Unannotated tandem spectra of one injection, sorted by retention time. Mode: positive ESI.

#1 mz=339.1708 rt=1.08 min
"59.064","2"
"227.048","4"
"263.240","5"
"281.253","3"
"283.110","4"
"299.261","25"
"321.240","19"
"335.126","100"
"335.221","3"
"339.176","4"

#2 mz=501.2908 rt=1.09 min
"119.085","7"
"133.065","8"
"135.080","15"
"157.100","3"
"171.117","3"
"199.111","4"
"207.102","20"
"263.128","25"
"335.129","6"
"397.203","100"

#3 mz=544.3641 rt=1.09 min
"88.114","5"
"135.081","3"
"184.073","41"
"207.102","14"
"263.126","25"
"335.123","5"
"397.199","100"
"501.215","5"
"501.285","9"
"501.388","6"

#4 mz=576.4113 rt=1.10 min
"133.086","2"
"184.074","54"
"277.216","2"
"397.207","2"
"447.260","2"
"544.350","2"
"550.330","5"
"559.382","8"
"568.340","100"
"576.409","35"

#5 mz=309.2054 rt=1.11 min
"133.063","3"
"149.023","100"
"150.027","32"
"151.028","47"
"207.096","5"
"245.227","5"
"279.160","6"
"281.169","3"
"281.242","4"
"281.264","3"

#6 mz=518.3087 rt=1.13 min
"119.085","73"
"149.022","31"
"283.178","32"
"317.113","37"
"351.100","55"
"366.266","32"
"415.209","53"
"423.334","53"
"440.356","100"
"518.314","32"

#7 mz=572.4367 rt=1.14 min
"385.276","100"
"387.283","12"
"440.358","3"
"511.379","6"
"518.316","3"
"526.294","54"
"528.306","13"
"528.412","29"
"555.397","5"
"572.434","16"

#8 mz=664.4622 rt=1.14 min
"133.086","9"
"385.272","100"
"387.280","12"
"511.384","10"
"526.294","61"
"528.318","10"
"528.411","31"
"572.443","33"
"647.441","8"
"664.466","90"

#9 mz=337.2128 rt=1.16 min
"59.063","100"
"133.065","7"
"149.025","4"
"159.115","3"
"186.999","4"
"256.260","4"
"274.273","86"
"280.167","3"
"299.264","6"
"337.215","16"

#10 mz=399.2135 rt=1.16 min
"57.072","10"
"101.097","11"
"119.087","10"
"135.079","9"
"143.008","8"
"199.073","73"
"274.275","70"
"299.162","100"
"317.117","13"
"337.214","26"

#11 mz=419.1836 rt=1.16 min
"199.072","21"
"274.275","12"
"299.162","34"
"299.257","2"
"317.115","6"
"337.209","4"
"337.227","3"
"399.251","100"
"399.334","6"
"419.182","57"

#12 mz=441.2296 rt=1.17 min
"119.086","14"
"199.073","17"
"274.274","9"
"299.162","24"
"399.205","9"
"399.249","86"
"399.331","7"
"419.182","100"
"424.332","7"
"441.233","7"

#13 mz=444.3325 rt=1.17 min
"121.062","11"
"199.072","12"
"274.276","13"
"299.164","25"
"315.178","22"
"399.250","100"
"419.183","98"
"427.307","35"
"441.361","14"
"444.332","56"

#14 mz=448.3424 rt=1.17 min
"85.030","3"
"274.275","2"
"299.165","3"
"315.183","5"
"399.247","14"
"419.182","12"
"427.307","7"
"441.234","3"
"444.336","9"
"448.342","100"

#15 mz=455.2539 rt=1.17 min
"59.063","22"
"119.087","4"
"299.168","1"
"315.179","2"
"399.254","7"
"419.181","7"
"427.307","4"
"444.332","6"
"448.343","100"
"455.253","16"

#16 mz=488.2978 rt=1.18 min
"119.087","32"
"359.206","13"
"415.215","30"
"448.345","44"
"471.271","13"
"471.334","32"
"473.265","100"
"473.346","21"
"484.381","20"
"488.299","13"

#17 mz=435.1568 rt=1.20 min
"133.064","6"
"199.073","7"
"249.113","10"
"271.153","8"
"300.169","10"
"301.141","100"
"383.284","10"
"400.256","33"
"400.306","6"
"435.158","68"

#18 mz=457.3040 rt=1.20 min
"59.064","45"
"119.088","6"
"161.133","15"
"249.114","8"
"271.155","6"
"301.141","77"
"383.284","8"
"400.253","32"
"435.158","100"
"457.301","54"

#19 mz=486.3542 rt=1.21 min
"88.113","30"
"119.086","7"
"301.145","25"
"400.261","17"
"435.158","38"
"455.246","66"
"457.299","28"
"472.167","8"
"472.342","100"
"486.361","29"

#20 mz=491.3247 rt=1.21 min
"184.074","22"
"301.146","10"
"435.159","21"
"435.271","5"
"455.242","28"
"457.305","18"
"472.277","6"
"472.343","59"
"486.357","23"
"491.328","100"

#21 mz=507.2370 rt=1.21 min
"59.063","6"
"184.072","21"
"301.145","5"
"435.158","14"
"455.246","17"
"457.297","7"
"472.344","33"
"486.359","16"
"491.325","100"
"507.241","6"

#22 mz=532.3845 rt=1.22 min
"184.073","21"
"435.155","11"
"455.244","22"
"457.299","9"
"472.344","44"
"486.355","16"
"491.327","100"
"507.232","21"
"515.357","18"
"532.384","63"

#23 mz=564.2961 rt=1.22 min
"133.065","64"
"279.124","23"
"413.195","67"
"472.342","35"
"491.325","100"
"503.189","21"
"515.351","28"
"532.385","80"
"547.268","24"
"564.288","31"

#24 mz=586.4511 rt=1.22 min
"279.126","16"
"301.141","100"
"413.197","41"
"472.339","17"
"491.329","39"
"515.362","20"
"532.385","30"
"547.275","24"
"564.257","53"
"586.447","89"

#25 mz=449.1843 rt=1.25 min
"117.011","5"
"133.066","8"
"135.081","12"
"147.021","4"
"199.113","4"
"207.103","21"
"243.019","14"
"263.129","20"
"397.202","100"
"449.185","35"

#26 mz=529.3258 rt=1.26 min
"59.063","46"
"263.131","8"
"397.203","43"
"449.188","22"
"449.281","8"
"449.343","52"
"481.199","45"
"501.298","67"
"513.301","73"
"529.325","100"

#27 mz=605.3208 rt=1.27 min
"59.064","10"
"184.073","14"
"531.248","8"
"544.344","9"
"550.326","6"
"568.341","100"
"573.403","10"
"590.322","19"
"590.430","39"
"605.322","42"

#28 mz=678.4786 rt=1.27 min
"133.087","5"
"184.073","6"
"544.346","8"
"568.340","82"
"573.405","10"
"590.324","13"
"590.429","32"
"605.322","51"
"661.454","10"
"678.479","100"

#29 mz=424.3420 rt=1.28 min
"147.116","1"
"159.021","17"
"211.054","2"
"215.083","11"
"371.199","100"
"424.344","15"

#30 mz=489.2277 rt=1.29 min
"59.063","18"
"119.086","10"
"223.052","11"
"319.050","7"
"371.200","45"
"375.113","18"
"424.344","14"
"431.174","100"
"472.279","8"
"489.227","17"

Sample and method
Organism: Mus musculus
Sex: male
Time: 1 year old
Method: QTOF positive mode
Material: retinal tissue
Genotype: ABCA1/ABCG1 double knockout, RPE specific (Tyrosinase Cre)
Study: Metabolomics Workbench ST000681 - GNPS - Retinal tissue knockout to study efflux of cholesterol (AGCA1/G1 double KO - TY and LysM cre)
